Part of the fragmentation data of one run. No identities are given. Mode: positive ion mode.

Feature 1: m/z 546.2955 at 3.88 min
          MZ    Rel. Int.
=========================
     184.052            4
     317.197            3
     443.229           35
     444.231           10
     459.224          100
     460.227           29
     461.225            8
     502.303            6
     503.310            2
     546.294           14

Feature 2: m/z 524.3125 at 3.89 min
          MZ    Rel. Int.
=========================
     127.006           16
     145.018           18
     281.118            9
     309.115            9
     421.245           96
     422.249           27
     423.246            7
     480.321          100
     481.324           32
     482.322            8

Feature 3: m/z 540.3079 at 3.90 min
          MZ    Rel. Int.
=========================
     143.002           20
     419.229           15
     437.241           29
     438.245            8
     463.281           20
     478.305           93
     479.308           30
     496.317          100
     497.320           33
     498.319            9

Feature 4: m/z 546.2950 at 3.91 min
          MZ    Rel. Int.
=========================
     184.052            6
     443.228           30
     444.231            9
     459.224          100
     460.226           28
     461.226            7
     481.309            4
     499.321            4
     502.303            4
     546.295           10

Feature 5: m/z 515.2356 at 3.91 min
          MZ    Rel. Int.
=========================
      84.049           13
     139.026           12
     154.110           51
     179.122           11
     188.050            9
     198.104           44
     321.231          100
     322.234           14
     474.366           12
     513.279           14

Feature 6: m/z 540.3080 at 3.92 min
          MZ    Rel. Int.
=========================
     143.003           26
     168.037           13
     437.241           23
     463.282           18
     478.305           84
     479.308           28
     480.306            8
     496.316          100
     497.320           33
     498.319            8

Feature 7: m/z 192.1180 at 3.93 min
          MZ    Rel. Int.
=========================
      65.004            3
      72.010            3
      91.023           74
      92.026            4
     100.047            3
     109.035           13
     118.037            4
     119.022          100
     120.027            6
     192.118           11

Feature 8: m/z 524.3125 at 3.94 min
          MZ    Rel. Int.
=========================
     127.006           23
     145.018           18
     185.077           17
     253.127           11
     419.230           17
     421.246           83
     422.249           24
     478.304           19
     480.320          100
     481.323           30

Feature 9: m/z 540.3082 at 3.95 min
          MZ    Rel. Int.
=========================
     143.003           24
     168.037           15
     201.074            9
     437.241           19
     463.281           16
     478.306           79
     479.309           25
     496.317          100
     497.321           32
     498.319            9

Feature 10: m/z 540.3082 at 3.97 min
          MZ    Rel. Int.
=========================
     143.003           18
     412.264           13
     419.230           21
     437.242           36
     438.245           11
     463.282           26
     478.306           99
     479.309           31
     496.317          100
     497.320           32

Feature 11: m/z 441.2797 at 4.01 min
          MZ    Rel. Int.
=========================
     121.075            5
     173.074            7
     185.075            6
     283.155            7
     285.172            5
     319.215           15
     323.189            7
     407.286            7
     439.312            9
     441.276          100

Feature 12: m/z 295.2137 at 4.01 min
          MZ    Rel. Int.
=========================
      85.033           34
     145.075           31
     182.036           48
     187.054           52
     197.061          100
     201.072           40
     217.067           40
     219.048           43
     232.092           37
     293.124           31

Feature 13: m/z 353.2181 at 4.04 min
          MZ    Rel. Int.
=========================
      95.026            6
     223.126            6
     291.230            6
     303.231           35
     304.234            7
     319.226           15
     321.242           57
     322.246           10
     351.202            6
     353.219          100

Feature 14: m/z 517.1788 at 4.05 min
          MZ    Rel. Int.
=========================
     165.047          100
     184.052           43
     185.077           26
     303.219           42
     369.189           30
     377.261           31
     387.197           49
     472.296           33
     514.281           29
     515.292           68

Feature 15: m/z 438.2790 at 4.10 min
          MZ    Rel. Int.
=========================
      86.028          100
     107.056           30
     123.053           43
     125.069           33
     163.088           44
     189.069           32
     315.182           33
     403.285           39
     421.264           62
     438.284           33

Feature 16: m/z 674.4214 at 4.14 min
          MZ    Rel. Int.
=========================
     185.077          100
     186.083           21
     187.076            4
     229.071           10
     230.078           25
     612.419            4
     630.430           31
     631.434           14
     632.434            4
     674.421           28

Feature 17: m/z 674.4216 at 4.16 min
          MZ    Rel. Int.
=========================
     127.006            3
     185.077          100
     186.083           19
     187.076            4
     229.071            9
     230.078           21
     367.237            6
     630.430           21
     631.434           10
     674.422           18

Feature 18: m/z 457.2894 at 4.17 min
          MZ    Rel. Int.
=========================
      99.050            5
     137.034            8
     189.071            6
     239.127            9
     265.144            5
     268.131            9
     283.156          100
     284.159           23
     301.167            4
     457.289           34

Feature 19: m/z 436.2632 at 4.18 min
          MZ    Rel. Int.
=========================
     110.042           45
     124.013          100
     156.054           61
     195.097           89
     247.131           32
     249.148           32
     265.144           55
     265.180           67
     267.159           34
     434.294           36

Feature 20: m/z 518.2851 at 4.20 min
          MZ    Rel. Int.
=========================
     179.122           23
     184.052           19
     303.220          100
     304.223           24
     346.264           17
     377.261           87
     378.263           24
     457.230           37
     475.241           79
     476.245           18

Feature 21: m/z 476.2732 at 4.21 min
          MZ    Rel. Int.
=========================
     121.074           23
     185.077           24
     337.242           30
     347.225           24
     353.201           78
     354.205           22
     365.238          100
     366.242           29
     383.250           83
     384.253           24

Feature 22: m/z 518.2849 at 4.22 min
          MZ    Rel. Int.
=========================
     179.122           29
     184.053           31
     303.220          100
     304.223           22
     346.265           18
     377.260           82
     378.263           21
     457.229           29
     475.241           72
     476.244           21

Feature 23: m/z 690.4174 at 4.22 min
          MZ    Rel. Int.
=========================
     183.062           33
     201.074          100
     227.147           69
     295.214           29
     349.189           40
     367.237           45
     628.415           46
     629.418           22
     646.425           52
     647.430           25

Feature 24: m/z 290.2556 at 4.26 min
          MZ    Rel. Int.
=========================
      81.001           12
      81.038            9
      88.044           25
      95.018           14
     105.040           12
     107.020            9
     151.088           25
     242.232          100
     243.235           14
     290.256           44

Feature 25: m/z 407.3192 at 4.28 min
          MZ    Rel. Int.
=========================
      94.993            8
     277.177           10
     373.129            8
     373.241            8
     373.275           13
     375.292          100
     376.295           25
     391.250           15
     405.303           34
     407.319           41

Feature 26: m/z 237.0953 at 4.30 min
          MZ    Rel. Int.
=========================
      77.005           11
      79.021           13
     105.015            8
     107.020           22
     109.000           15
     110.007           70
     135.055           20
     136.998          100
     138.002           10
     169.026           14

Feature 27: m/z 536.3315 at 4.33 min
          MZ    Rel. Int.
=========================
      86.064            4
     104.078           26
     124.973            5
     184.052          100
     185.056            7
     516.304            2
     518.317            3
     520.336            2
     534.316           13
     536.331           11

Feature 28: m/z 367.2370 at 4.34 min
          MZ    Rel. Int.
=========================
     119.058           52
     121.074           52
     133.075           48
     145.078          100
     147.093           58
     173.074           82
     173.111           48
     199.127           46
     365.219           59
     365.307           91

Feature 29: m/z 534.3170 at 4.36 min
          MZ    Rel. Int.
=========================
      86.064            5
     104.078           24
     124.972            3
     184.053          100
     185.056            7
     516.301            2
     534.317           14

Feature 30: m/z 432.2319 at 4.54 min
          MZ    Rel. Int.
=========================
      91.023            4
     107.057           25
     111.015            4
     119.058          100
     120.062           12
     129.028            6
     133.039            3
     135.055           71
     136.058            8
     147.041            4

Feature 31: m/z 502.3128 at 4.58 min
          MZ    Rel. Int.
=========================
      88.081           44
     107.058           15
     119.058          100
     120.062           16
     121.073           11
     135.055           36
     184.053           18
     185.077           10
     499.302           27
     502.313           12

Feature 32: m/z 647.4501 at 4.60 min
          MZ    Rel. Int.
=========================
     195.118            3
     277.203            4
     279.218           10
     295.214            6
     297.230            6
     331.177            5
     335.209          100
     336.212           18
     337.224           53
     338.228            7

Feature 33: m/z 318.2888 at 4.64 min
          MZ    Rel. Int.
=========================
      93.040            8
      95.055           12
     252.253           25
     254.268           22
     264.253           34
     270.265           33
     282.265          100
     283.270           17
     300.277           45
     318.289           17

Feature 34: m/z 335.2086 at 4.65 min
          MZ    Rel. Int.
=========================
      81.037            2
     105.041            2
     107.056            2
     121.074            2
     137.034            3
     255.198            2
     296.246           10
     319.218            2
     320.245            3
     335.208          100

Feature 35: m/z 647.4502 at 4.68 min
          MZ    Rel. Int.
=========================
     333.193           22
     334.197            4
     335.208          100
     336.212           20
     337.223           10

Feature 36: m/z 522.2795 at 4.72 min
          MZ    Rel. Int.
=========================
      88.008            8
      95.055            5
      98.954            9
     154.987           13
     172.999           14
     245.210            5
     263.222           11
     337.263          100
     338.267           24
     350.259           12

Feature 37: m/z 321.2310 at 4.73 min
          MZ    Rel. Int.
=========================
     109.036           14
     121.075            8
     123.053           76
     127.006            9
     135.055           16
     179.122          100
     180.125           12
     185.078           12
     265.165           52
     321.231           50

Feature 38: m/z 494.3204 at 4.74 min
          MZ    Rel. Int.
=========================
      81.038            8
      86.065            7
      95.055            6
     104.078           25
     124.974            5
     165.143           16
     184.053          100
     185.057            6
     355.273            5
     494.320           16

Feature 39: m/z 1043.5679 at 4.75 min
          MZ    Rel. Int.
=========================
     106.021           12
     154.987            9
     263.222           16
     337.264          100
     338.267           22
     350.261            7
     417.233           12
     504.269           19
     522.280           44
     523.283           13

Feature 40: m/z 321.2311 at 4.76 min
          MZ    Rel. Int.
=========================
      95.055            3
     109.037            6
     123.054           15
     135.055           12
     179.122          100
     180.125           11
     184.069            3
     201.074            3
     265.165            3
     321.232           15

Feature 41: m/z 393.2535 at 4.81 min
          MZ    Rel. Int.
=========================
     110.043            8
     156.054            8
     179.123            7
     303.218           12
     341.199           11
     359.208            6
     373.279            5
     391.238            5
     391.288            8
     393.253          100

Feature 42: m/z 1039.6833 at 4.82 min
          MZ    Rel. Int.
=========================
     184.053           57
     337.262           55
     338.267           16
     410.222           14
     460.279           19
     478.288          100
     479.292           23
     500.274           15
     520.339           36
     671.485           17

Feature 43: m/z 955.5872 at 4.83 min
          MZ    Rel. Int.
=========================
     216.045            4
     306.268            5
     337.264           77
     338.267           17
     417.234            4
     460.277           24
     461.281            6
     478.289          100
     479.292           26
     480.295            4

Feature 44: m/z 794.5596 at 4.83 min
          MZ    Rel. Int.
=========================
     216.045            5
     263.222            6
     306.267            8
     337.264          100
     338.267           25
     339.268            4
     460.277           19
     461.280            5
     478.289           64
     479.292           19

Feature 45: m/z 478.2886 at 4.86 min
          MZ    Rel. Int.
=========================
      81.038            9
      95.056            9
     109.072            8
     165.141           11
     196.053           10
     306.268           20
     337.264          100
     338.267           18
     398.262           23
     416.274           13

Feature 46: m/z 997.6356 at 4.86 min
          MZ    Rel. Int.
=========================
     104.078           10
     184.053           18
     502.327            5
     520.338          100
     521.341           27
     522.344            6
     542.320            3

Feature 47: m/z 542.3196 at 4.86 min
          MZ    Rel. Int.
=========================
      86.065            5
     104.078           35
     146.957           19
     184.052            3
     337.264           11
     338.267            3
     483.244          100
     484.248           28
     485.251            5
     542.320           15

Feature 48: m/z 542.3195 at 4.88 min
          MZ    Rel. Int.
=========================
      86.065            5
     104.078           37
     146.957           22
     184.053            4
     337.264           14
     483.244          100
     484.248           28
     485.252            5
     499.241            4
     542.319           14

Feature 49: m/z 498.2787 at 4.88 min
          MZ    Rel. Int.
=========================
      88.008            5
      98.954            5
     154.987           10
     172.999            6
     239.221            3
     313.262           64
     314.266           15
     326.258            7
     495.305          100
     496.308           53

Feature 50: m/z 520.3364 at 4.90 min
          MZ    Rel. Int.
=========================
      86.065            4
     104.078           24
     124.973            6
     184.052          100
     185.055            6
     258.095            2
     305.235            3
     337.263            3
     502.325            4
     520.336           14

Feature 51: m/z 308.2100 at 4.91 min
          MZ    Rel. Int.
=========================
     122.033            4
     125.069            5
     133.075            5
     164.084          100
     165.089           10
     179.085           37
     192.118           43
     193.120            5
     262.201            7
     290.199           11

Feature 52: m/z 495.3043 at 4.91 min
          MZ    Rel. Int.
=========================
      86.065            2
     124.974            4
     184.052          100
     185.055            5
     313.262            4
     495.304           34

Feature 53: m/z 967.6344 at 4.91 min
          MZ    Rel. Int.
=========================
     184.052           36
     230.079            7
     339.277            8
     365.218            7
     391.239            7
     495.304          100
     496.307           33
     497.301            9
     520.336           11
     542.321           10

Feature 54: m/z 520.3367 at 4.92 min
          MZ    Rel. Int.
=========================
      86.065            5
     104.078           20
     124.973            5
     184.052          100
     185.056            6
     185.076            3
     258.096            2
     337.263            3
     502.326            4
     520.336           14

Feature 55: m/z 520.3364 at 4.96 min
          MZ    Rel. Int.
=========================
      86.065            4
     104.078           19
     124.973            6
     169.075           12
     184.052          100
     185.056            6
     185.076            5
     337.262            5
     339.279            9
     520.336           14

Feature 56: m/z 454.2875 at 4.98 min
          MZ    Rel. Int.
=========================
      81.037            8
      95.055           13
      98.954           12
     109.073           10
     154.986           12
     263.222            9
     313.262           40
     314.265            9
     337.263          100
     338.266           23

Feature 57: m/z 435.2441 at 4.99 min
          MZ    Rel. Int.
=========================
      81.038           10
      95.055           17
      98.954           21
     109.072           10
     154.987           15
     172.998            8
     263.222           13
     321.132           12
     337.263          100
     338.266           25

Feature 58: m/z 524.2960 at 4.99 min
          MZ    Rel. Int.
=========================
     104.078           10
     124.973            8
     154.988           12
     184.052          100
     185.057           14
     185.075           13
     337.263           11
     339.279           65
     340.281           13
     521.340            8

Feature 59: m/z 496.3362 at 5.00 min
          MZ    Rel. Int.
=========================
      86.065            6
     104.078           25
     124.973            7
     184.053          100
     185.055            7
     258.095            2
     313.262            5
     478.325            4
     496.336           12

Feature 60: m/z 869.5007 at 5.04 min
          MZ    Rel. Int.
=========================
      98.954            6
     154.987           44
     172.999           13
     245.210           19
     246.214            4
     263.222           58
     264.226           12
     337.263          100
     338.267           24
     417.233           14

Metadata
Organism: Clitocybe Gray Group
Mass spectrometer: impact HD
Study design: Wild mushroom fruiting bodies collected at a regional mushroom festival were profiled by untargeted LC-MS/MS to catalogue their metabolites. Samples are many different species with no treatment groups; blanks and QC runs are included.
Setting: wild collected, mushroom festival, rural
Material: mushroom fruiting body tissue
Extract: methanol
Project: Mount Pisgah Mushrooms 2019 Samples
Repository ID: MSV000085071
